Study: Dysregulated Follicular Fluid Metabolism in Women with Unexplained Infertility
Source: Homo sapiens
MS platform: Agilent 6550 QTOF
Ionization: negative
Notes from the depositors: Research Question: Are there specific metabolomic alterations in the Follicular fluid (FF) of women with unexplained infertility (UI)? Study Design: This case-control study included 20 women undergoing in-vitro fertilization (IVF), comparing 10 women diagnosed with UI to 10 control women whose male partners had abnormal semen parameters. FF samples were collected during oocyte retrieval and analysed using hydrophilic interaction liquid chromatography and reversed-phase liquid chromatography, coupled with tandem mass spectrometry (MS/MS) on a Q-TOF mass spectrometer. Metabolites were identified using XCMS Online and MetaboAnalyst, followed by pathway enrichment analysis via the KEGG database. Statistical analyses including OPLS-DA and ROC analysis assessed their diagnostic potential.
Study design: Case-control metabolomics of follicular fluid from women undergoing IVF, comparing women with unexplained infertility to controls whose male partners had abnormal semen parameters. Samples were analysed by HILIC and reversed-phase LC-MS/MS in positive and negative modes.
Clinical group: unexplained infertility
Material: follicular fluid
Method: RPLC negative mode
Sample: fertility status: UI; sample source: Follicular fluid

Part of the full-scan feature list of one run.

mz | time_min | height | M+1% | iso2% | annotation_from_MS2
154.895 | 1.03 | 2.7e4 | - | - |
170.829 | 1.03 | 2.7e4 | - | - |
130.886 | 1.03 | 2.2e4 | - | - |
164.923 | 1.03 | 2.1e4 | - | - |
172.827 | 1.03 | 2.0e4 | - | - |
128.889 | 1.03 | 2.0e4 | 13 | - |
156.892 | 1.03 | 1.8e4 | - | - |
168.832 | 1.03 | 1.7e4 | - | - |
174.952 | 1.03 | 1.4e4 | - | - |
138.917 | 1.03 | 9.8e3 | - | - |
174.825 | 1.03 | 9.5e3 | - | - |
132.882 | 1.03 | 8.9e3 | 12 | - |
140.914 | 1.03 | 8.5e3 | - | - |
141.886 | 1.03 | 5.9e3 | - | - |
270.793 | 1.09 | 2.7e4 | - | - |
376.096 | 1.09 | 2.3e4 | - | - |
326.754 | 1.09 | 1.3e4 | - | - |
150.883 | 1.09 | 1.1e4 | - | - |
152.880 | 1.09 | 1.1e4 | - | - |
210.838 | 1.09 | 1.1e4 | - | - |
344.814 | 1.09 | 1.1e4 | - | - |
112.983 | 1.15 | 2.5e5 | 1 | - |
170.941 | 1.15 | 5.8e4 | - | - |
377.080 | 1.15 | 2.6e4 | - | - |
378.090 | 1.15 | 9.6e3 | - | - |
180.969 | 1.15 | 9.5e3 | - | - |
379.078 | 1.15 | 8.9e3 | 15 | - |
144.961 | 1.22 | 5.8e4 | - | - |
191.052 | 1.22 | 4.3e4 | - | - |
195.047 | 1.22 | 2.7e4 | - | - |
215.028 | 1.22 | 2.4e4 | 10 | 39 |
167.017 | 1.22 | 2.4e4 | 7 | - |
133.011 | 1.22 | 2.1e4 | - | - |
280.935 | 1.22 | 7.0e3 | - | - |
188.052 | 1.22 | 6.5e3 | - | - |
237.087 | 1.29 | 1.7e5 | - | - |
295.045 | 1.29 | 4.0e4 | - | - |
513.130 | 1.29 | 1.2e4 | - | - |
183.026 | 1.29 | 6.8e3 | - | - |
129.052 | 1.34 | 6.0e3 | - | - |
187.003 | 1.38 | 8.7e3 | - | - |
245.088 | 1.43 | 1.6e4 | 14 | - |
164.068 | 1.43 | 6.9e3 | - | - |
168.029 | 1.49 | 1.6e4 | - | - |
160.838 | 1.60 | 5.2e4 | - | - |
199.801 | 1.63 | 7.3e4 | - | - |
162.835 | 1.63 | 4.8e4 | - | - |
195.807 | 1.65 | 1.4e5 | - | - |
197.804 | 1.67 | 1.7e5 | - | - |
242.075 | 2.04 | 3.2e4 | 9 | 3 |
292.067 | 2.05 | 7.7e3 | 8 | 34 |
164.832 | 2.09 | 1.6e4 | - | - |
146.863 | 2.41 | 1.2e4 | - | - |
144.866 | 3.48 | 1.3e4 | - | - |
201.797 | 3.57 | 1.6e4 | - | - |
142.063 | 3.78 | 1.6e4 | - | - |
193.811 | 4.14 | 8.0e3 | - | - |
374.084 | 4.30 | 2.5e4 | 14 | 30 |
316.127 | 4.34 | 2.2e5 | 14 | 2 |
219.841 | 4.62 | 1.9e4 | 10 | 77 |
255.817 | 4.62 | 1.4e4 | 8 | 92 |
397.172 | 4.72 | 7.0e3 | 28 | 36 |
777.226 | 4.74 | 6.2e3 | 39 | 43 |
134.890 | 5.16 | 5.4e3 | - | - |
383.147 | 5.48 | 6.3e3 | 24 | - |
340.150 | 5.59 | 1.2e5 | 19 | 3 |
376.126 | 5.59 | 1.7e4 | 25 | 38 |
398.107 | 5.59 | 6.2e3 | 27 | 30 |
325.126 | 5.61 | 7.0e3 | - | - |
374.215 | 5.70 | 1.6e4 | 21 | 35 |
309.165 | 5.79 | 9.6e3 | 20 | 5 |
473.190 | 5.92 | 5.6e3 | 33 | 11 |
293.170 | 5.98 | 1.1e4 | 22 | - |
347.216 | 6.06 | 1.1e4 | 22 | - |
489.236 | 6.10 | 6.4e4 | 28 | - |
525.212 | 6.10 | 1.8e4 | 29 | 43 |
547.193 | 6.10 | 1.1e4 | 32 | 46 |
533.229 | 6.17 | 1.0e4 | 20 | 39 |
432.214 | 6.17 | 7.5e3 | 32 | - |
468.190 | 6.17 | 5.6e3 | 31 | 39 |
381.131 | 6.21 | 6.2e3 | 23 | - |
491.247 | 6.28 | 1.6e4 | 30 | 9 |
487.298 | 6.37 | 1.7e4 | 21 | 34 |
345.201 | 6.40 | 1.8e4 | 24 | - |
577.255 | 6.44 | 3.0e4 | 26 | 34 |
497.260 | 6.44 | 8.3e3 | - | - |
365.181 | 6.46 | 7.4e3 | 21 | - |
493.234 | 6.46 | 5.5e3 | 24 | 38 |
620.288 | 6.53 | 5.3e3 | - | - |
185.871 | 6.58 | 1.0e4 | - | - |
425.110 | 6.58 | 6.5e3 | - | - |
367.153 | 6.67 | 1.2e5 | 22 | - |
621.281 | 6.67 | 6.0e4 | 26 | 33 |
431.176 | 6.67 | 5.7e3 | 33 | - |
537.260 | 6.70 | 1.1e4 | 29 | 35 |
421.148 | 6.75 | 2.3e4 | 21 | 33 |
223.843 | 6.75 | 7.6e3 | - | - |
449.166 | 6.78 | 1.3e4 | 29 | 31 |
600.380 | 6.78 | 5.6e3 | 35 | 33 |
665.306 | 6.95 | 7.4e4 | 29 | 36 |
464.294 | 6.95 | 9.9e3 | 28 | - |
675.334 | 6.95 | 8.3e3 | 32 | - |
581.286 | 6.97 | 2.4e4 | 26 | 34 |
369.167 | 6.99 | 5.6e4 | 22 | 6 |
529.265 | 6.99 | 6.3e3 | - | - |
187.868 | 7.07 | 6.3e3 | - | - |
713.464 | 7.11 | 8.0e3 | 38 | 32 |
709.333 | 7.17 | 9.8e4 | 29 | 31 |
719.360 | 7.17 | 1.3e4 | 31 | - |
625.311 | 7.18 | 3.4e4 | 30 | 37 |
487.293 | 7.27 | 1.1e4 | 29 | - |
495.318 | 7.33 | 8.1e3 | 33 | - |
753.358 | 7.37 | 9.7e4 | 30 | 32 |
763.386 | 7.37 | 1.7e4 | 36 | - |
669.338 | 7.39 | 4.1e4 | 29 | 33 |
485.289 | 7.42 | 3.8e4 | - | - |
643.234 | 7.45 | 5.9e4 | 35 | 35 |
947.470 | 7.45 | 7.3e3 | 49 | 43 |
653.262 | 7.45 | 7.2e3 | 38 | - |
607.257 | 7.51 | 9.8e3 | 35 | 9 |
546.287 | 7.51 | 8.1e3 | 25 | - |
797.384 | 7.57 | 7.3e4 | 33 | 36 |
713.363 | 7.57 | 3.3e4 | 29 | 37 |
807.412 | 7.57 | 1.6e4 | 33 | - |
486.290 | 7.57 | 1.0e4 | - | - |
448.300 | 7.62 | 1.4e5 | 26 | 5 |
483.281 | 7.62 | 9.3e4 | 31 | - |
481.269 | 7.62 | 1.6e4 | 32 | - |
991.497 | 7.62 | 1.4e4 | 43 | 39 |
415.278 | 7.62 | 1.3e4 | 32 | - |
506.258 | 7.62 | 1.1e4 | 34 | 33 |
493.308 | 7.62 | 8.9e3 | 34 | - |
841.410 | 7.75 | 5.6e4 | 36 | 37 |
397.198 | 7.75 | 1.6e4 | 24 | - |
851.438 | 7.75 | 1.5e4 | - | - |
757.389 | 7.80 | 2.5e4 | 38 | 40 |
535.146 | 7.80 | 7.5e3 | 28 | 39 |
399.213 | 7.86 | 7.4e3 | 29 | - |
395.183 | 7.95 | 3.2e4 | 22 | - |
885.435 | 7.95 | 3.0e4 | 42 | 38 |
801.414 | 7.95 | 1.7e4 | - | - |
895.463 | 7.95 | 8.7e3 | - | - |
443.273 | 8.00 | 1.4e4 | 29 | - |
449.248 | 8.00 | 7.9e3 | - | - |
929.460 | 8.08 | 2.1e4 | 41 | 42 |
293.205 | 8.08 | 9.1e3 | 20 | - |
391.277 | 8.08 | 6.6e3 | 28 | - |
418.989 | 8.08 | 5.5e3 | - | - |
502.266 | 8.16 | 1.3e5 | 21 | - |
452.272 | 8.16 | 1.1e5 | 20 | - |
512.292 | 8.16 | 6.4e4 | 24 | 6 |
474.255 | 8.16 | 7.3e3 | 25 | - |
450.254 | 8.16 | 6.4e3 | 29 | - |
560.222 | 8.16 | 5.9e3 | 27 | 70 |
973.486 | 8.23 | 9.9e3 | - | - |
581.277 | 8.23 | 7.5e3 | - | - |
311.196 | 8.31 | 9.3e3 | 21 | - |
586.240 | 8.31 | 8.9e3 | - | - |
528.281 | 8.37 | 2.0e5 | 24 | - |
478.287 | 8.37 | 1.6e5 | 22 | - |
538.308 | 8.37 | 1.2e5 | 25 | - |
552.279 | 8.37 | 3.7e4 | 26 | - | C24H49ClNNaO7P-
265.143 | 8.37 | 3.4e4 | 13 | 6 |
576.278 | 8.37 | 3.3e4 | 27 | - |
562.306 | 8.37 | 2.3e4 | 31 | - |
295.222 | 8.37 | 9.5e3 | 23 | - |
325.211 | 8.37 | 6.7e3 | - | - |
569.004 | 8.37 | 5.8e3 | - | - |
534.228 | 8.37 | 5.7e3 | - | - |
558.229 | 8.37 | 5.4e3 | - | - |
476.272 | 8.43 | 1.3e5 | 23 | - |
516.279 | 8.43 | 3.9e4 | 24 | 34 |
526.297 | 8.43 | 3.8e4 | 26 | - |
466.287 | 8.43 | 3.6e4 | 43 | 11 |
586.306 | 8.43 | 2.1e4 | 33 | - |
612.252 | 8.43 | 1.3e4 | 29 | 71 |
554.999 | 8.43 | 6.2e3 | - | - |
333.111 | 8.43 | 5.5e3 | - | - |
565.001 | 8.43 | 5.4e3 | - | - |
500.271 | 8.50 | 1.2e5 | 26 | - |
431.310 | 8.50 | 4.9e4 | 31 | 6 |
622.280 | 8.50 | 9.4e3 | 28 | 38 |
429.293 | 8.50 | 7.0e3 | 33 | - |
504.998 | 8.50 | 5.6e3 | - | - |
554.296 | 8.57 | 7.1e5 | 28 | 36 |
504.303 | 8.57 | 5.5e5 | 26 | - |
578.295 | 8.57 | 2.2e5 | 27 | 32 |
529.302 | 8.57 | 4.3e4 | - | - |
297.148 | 8.57 | 3.6e4 | 17 | 5 | C19H21O3-
995.598 | 8.57 | 2.6e4 | 48 | 25 |
397.268 | 8.57 | 1.1e4 | 31 | - |
590.254 | 8.57 | 5.9e3 | - | - |
309.167 | 8.57 | 5.3e3 | - | - |
564.325 | 8.63 | 6.9e5 | 29 | - |
588.324 | 8.63 | 2.3e5 | 28 | - |
524.271 | 8.63 | 5.3e4 | 29 | - |
971.599 | 8.63 | 1.9e4 | 52 | - |
602.294 | 8.69 | 2.4e4 | 30 | 42 |
552.302 | 8.69 | 1.7e4 | - | - |
271.223 | 8.75 | 7.0e4 | 16 | 2 |
612.323 | 8.75 | 2.8e4 | 35 | - |
297.238 | 8.75 | 2.8e4 | 19 | - |
321.237 | 8.75 | 1.3e4 | 21 | - |
947.599 | 8.75 | 1.3e4 | 50 | 17 |
345.237 | 8.83 | 8.5e3 | 23 | - |
439.243 | 8.88 | 6.3e3 | 34 | - |
540.325 | 8.95 | 2.4e6 | 25 | 5 |
973.614 | 8.95 | 1.2e4 | 53 | - |
537.324 | 8.95 | 1.0e4 | - | - |
480.304 | 9.02 | 1.8e6 | 25 | 4 |
530.297 | 9.02 | 1.6e6 | 26 | 31 |
483.303 | 9.02 | 9.3e3 | - | - |
436.277 | 9.02 | 8.7e3 | 32 | - |
533.297 | 9.07 | 1.2e5 | 15 | 3 |
255.229 | 9.07 | 6.5e4 | 17 | - |
347.254 | 9.07 | 4.8e4 | 24 | - |
279.228 | 9.07 | 3.8e4 | 18 | - |
323.254 | 9.07 | 2.6e4 | 22 | - |
590.339 | 9.14 | 8.0e4 | 29 | - |
619.282 | 9.14 | 7.7e4 | 31 | - | LPI 20:4, C29H49O12P [M-H]-
595.282 | 9.14 | 3.1e4 | 27 | - |
806.492 | 9.14 | 1.6e4 | 46 | 17 |
614.338 | 9.14 | 1.5e4 | 35 | - |
580.309 | 9.21 | 6.3e4 | 30 | - |
415.316 | 9.21 | 3.9e4 | 26 | - |
303.228 | 9.21 | 1.7e4 | 21 | - |
604.307 | 9.21 | 1.3e4 | 35 | - |
910.644 | 9.21 | 1.1e4 | 51 | 21 |
462.293 | 9.21 | 5.7e3 | - | - |
566.341 | 9.26 | 5.1e5 | 29 | - | C27H53NO9P-
556.312 | 9.26 | 4.8e5 | 25 | - |
506.320 | 9.26 | 3.7e5 | 24 | - |
311.164 | 9.26 | 1.3e5 | 18 | 5 |
299.255 | 9.26 | 3.7e4 | 18 | - |
321.216 | 9.26 | 1.8e4 | 21 | - |
327.228 | 9.26 | 1.3e4 | 26 | - |
598.285 | 9.26 | 1.3e4 | 31 | 33 |
608.312 | 9.26 | 9.6e3 | 34 | - |
847.474 | 9.26 | 5.3e3 | - | - |
554.337 | 9.33 | 5.2e4 | 26 | - |
526.343 | 9.33 | 2.0e4 | 27 | - |
466.323 | 9.33 | 1.9e4 | 28 | - |
516.314 | 9.33 | 1.8e4 | 30 | 35 |
975.632 | 9.33 | 1.4e4 | 46 | - |
524.329 | 9.33 | 1.2e4 | 32 | - |
820.508 | 9.33 | 1.1e4 | 46 | 17 |
588.256 | 9.33 | 1.1e4 | 32 | 73 |
514.301 | 9.33 | 9.7e3 | 33 | - |
391.279 | 9.33 | 9.1e3 | 31 | - |
624.298 | 9.33 | 5.7e3 | - | - |
614.269 | 9.33 | 5.6e3 | - | - |
544.314 | 9.39 | 3.9e4 | 26 | 33 |
494.320 | 9.39 | 3.3e4 | 25 | - |
592.354 | 9.39 | 2.9e4 | 30 | - |
464.310 | 9.39 | 1.7e4 | 29 | - |
606.320 | 9.39 | 8.6e3 | 37 | - |
616.353 | 9.39 | 8.0e3 | 38 | - |
437.321 | 9.39 | 5.4e3 | - | - |
281.245 | 9.44 | 6.2e4 | 17 | - |
552.359 | 9.44 | 2.0e4 | 31 | - |
492.340 | 9.44 | 1.8e4 | 31 | - |
325.270 | 9.44 | 1.6e4 | 19 | - |
621.296 | 9.44 | 1.5e4 | 32 | - |
583.326 | 9.44 | 1.1e4 | - | - |
329.244 | 9.44 | 9.6e3 | 23 | - |
442.084 | 9.44 | 9.4e3 | - | - |
444.082 | 9.44 | 8.3e3 | - | - |
325.180 | 9.50 | 1.8e5 | 19 | 5 |
293.175 | 9.50 | 1.4e4 | 18 | - |
457.231 | 9.50 | 5.4e3 | - | - |
597.297 | 9.57 | 1.6e4 | - | - |
433.231 | 9.57 | 6.4e3 | - | - |
848.539 | 9.62 | 1.5e4 | 46 | 20 |
834.523 | 9.62 | 8.3e3 | 57 | - |
568.357 | 9.69 | 1.4e6 | 28 | 5 |
558.328 | 9.69 | 1.3e6 | 28 | 34 |
508.336 | 9.69 | 9.7e5 | 26 | 4 |
626.313 | 9.69 | 1.5e4 | 29 | 34 |
331.259 | 9.69 | 1.5e4 | 25 | - |
620.325 | 9.69 | 7.6e3 | - | - |
425.301 | 9.69 | 6.2e3 | - | - |
355.260 | 9.69 | 5.8e3 | - | - |
419.311 | 9.69 | 5.5e3 | - | - |
594.371 | 9.76 | 7.3e4 | 29 | - |
584.342 | 9.76 | 6.7e4 | 32 | 35 |
534.350 | 9.76 | 4.3e4 | 30 | - |
283.260 | 9.76 | 4.2e4 | 20 | - |
463.337 | 9.76 | 1.9e4 | 37 | - |
616.284 | 9.76 | 1.7e4 | 27 | 62 |
636.342 | 9.76 | 1.0e4 | 32 | - |
862.554 | 9.76 | 8.3e3 | 48 | - |
465.351 | 9.81 | 2.0e4 | - | - |
439.372 | 9.81 | 1.2e4 | 31 | - |
489.352 | 9.81 | 1.2e4 | 40 | - |
421.327 | 9.81 | 8.4e3 | - | - |
443.311 | 9.81 | 7.8e3 | - | - |
339.195 | 9.88 | 1.1e5 | 19 | 6 |
357.275 | 9.88 | 3.7e4 | 23 | - |
427.316 | 9.88 | 1.4e4 | 38 | - |
445.327 | 9.94 | 4.9e4 | 28 | - |
467.369 | 9.94 | 4.8e4 | 31 | 12 |
201.798 | 9.94 | 1.3e4 | - | - |
582.370 | 9.94 | 8.7e3 | - | - |
599.310 | 9.94 | 8.0e3 | - | - |
513.408 | 9.94 | 6.5e3 | - | - |
444.096 | 9.94 | 6.4e3 | - | - |
522.350 | 9.94 | 6.1e3 | - | - |
446.096 | 9.94 | 6.0e3 | - | - |
671.262 | 9.99 | 6.2e5 | 35 | 37 |
681.290 | 9.99 | 1.1e5 | 34 | 8 |
537.410 | 9.99 | 6.0e4 | 35 | - |
160.839 | 9.99 | 5.1e4 | - | - |
162.836 | 9.99 | 4.8e4 | - | - |
441.389 | 9.99 | 3.3e4 | 25 | - |
491.368 | 9.99 | 2.6e4 | 34 | - |
164.833 | 9.99 | 1.5e4 | - | - |
441.334 | 9.99 | 1.2e4 | - | - |
535.391 | 9.99 | 1.1e4 | 39 | - |
391.221 | 9.99 | 1.0e4 | - | - |
511.392 | 9.99 | 1.0e4 | 31 | - |
572.344 | 9.99 | 9.2e3 | 34 | 41 |
423.337 | 9.99 | 9.0e3 | - | - |
435.342 | 9.99 | 7.5e3 | - | - |
533.377 | 9.99 | 6.6e3 | - | - |
479.365 | 9.99 | 5.9e3 | - | - |
539.426 | 10.05 | 1.4e5 | 37 | 8 |
447.343 | 10.05 | 2.9e4 | 32 | - |
517.383 | 10.05 | 2.5e4 | - | - |
397.363 | 10.05 | 2.1e4 | 25 | - |
425.358 | 10.05 | 1.5e4 | 31 | - |
518.378 | 10.05 | 9.9e3 | - | - |
409.362 | 10.05 | 7.8e3 | - | - |
421.361 | 10.05 | 7.7e3 | - | - |
433.333 | 10.05 | 7.4e3 | - | - |
359.290 | 10.05 | 6.1e3 | - | - |
515.366 | 10.05 | 5.9e3 | - | - |
471.341 | 10.05 | 5.9e3 | - | - |
583.250 | 10.05 | 5.4e3 | - | - |
493.384 | 10.12 | 4.2e4 | 32 | - |
612.372 | 10.12 | 3.8e4 | 32 | 34 |
622.402 | 10.12 | 3.2e4 | 32 | - |
449.357 | 10.12 | 2.4e4 | 31 | - |
562.380 | 10.12 | 1.7e4 | - | - |
596.384 | 10.12 | 1.6e4 | 34 | - |
536.367 | 10.12 | 8.9e3 | - | - |
474.357 | 10.12 | 7.1e3 | - | - |
561.406 | 10.12 | 6.6e3 | - | - |
437.356 | 10.12 | 5.8e3 | - | - |
495.399 | 10.17 | 3.9e4 | 34 | 13 |
519.399 | 10.17 | 3.5e4 | 35 | - |
411.379 | 10.17 | 3.3e4 | 29 | - |
635.283 | 10.17 | 2.0e4 | 40 | - |
565.440 | 10.17 | 1.7e4 | 39 | - |
423.377 | 10.17 | 1.3e4 | 27 | - |
451.373 | 10.17 | 8.9e3 | - | - |
385.306 | 10.17 | 6.9e3 | - | - |
199.801 | 10.23 | 5.9e4 | - | - |
591.456 | 10.23 | 4.1e4 | 38 | - |
567.456 | 10.23 | 3.7e4 | 43 | - |
475.372 | 10.23 | 1.4e4 | 35 | - |
589.440 | 10.23 | 1.2e4 | 37 | - |
545.414 | 10.23 | 1.2e4 | - | - |
598.393 | 10.23 | 8.8e3 | 35 | - |
608.424 | 10.23 | 8.2e3 | - | - |
609.463 | 10.23 | 7.3e3 | - | - |
551.354 | 10.23 | 7.1e3 | - | - |
499.372 | 10.23 | 5.9e3 | - | - |
425.392 | 10.23 | 5.5e3 | - | - |
593.473 | 10.30 | 1.9e5 | 34 | - |
521.415 | 10.30 | 9.1e4 | 32 | 19 |
569.471 | 10.30 | 2.1e4 | 33 | - |
547.429 | 10.30 | 1.6e4 | - | - |
591.383 | 10.30 | 1.6e4 | 43 | - |
501.388 | 10.30 | 1.5e4 | 33 | - |
477.386 | 10.30 | 8.1e3 | - | - |
615.452 | 10.30 | 8.1e3 | - | - |
595.488 | 10.36 | 3.2e5 | 35 | 7 |
195.808 | 10.36 | 1.1e5 | - | - |
573.446 | 10.36 | 4.2e4 | 36 | - |
617.468 | 10.36 | 1.4e4 | 38 | - |
503.404 | 10.36 | 1.4e4 | 37 | - |
571.430 | 10.36 | 9.4e3 | 41 | - |
193.812 | 10.36 | 6.2e3 | - | - |
605.400 | 10.36 | 5.7e3 | 53 | - |
197.805 | 10.43 | 1.4e5 | - | - |
473.277 | 10.43 | 1.1e5 | 28 | 5 |
549.446 | 10.43 | 4.8e4 | 37 | - |
575.462 | 10.50 | 7.2e4 | 35 | - |
529.419 | 10.50 | 8.6e3 | - | - |
505.419 | 10.50 | 6.6e3 | - | - |
525.444 | 10.50 | 5.6e3 | - | - |
577.476 | 10.57 | 5.5e4 | 34 | 22 |
551.461 | 10.57 | 4.9e4 | 35 | 12 |
896.576 | 10.57 | 1.4e4 | 48 | 42 |
555.436 | 10.57 | 1.3e4 | 36 | - |
531.434 | 10.57 | 9.2e3 | - | - |
707.482 | 10.57 | 8.0e3 | 38 | - |
579.383 | 10.57 | 7.3e3 | - | - |
590.209 | 10.57 | 6.9e3 | - | - |
717.513 | 10.57 | 6.5e3 | 43 | - |
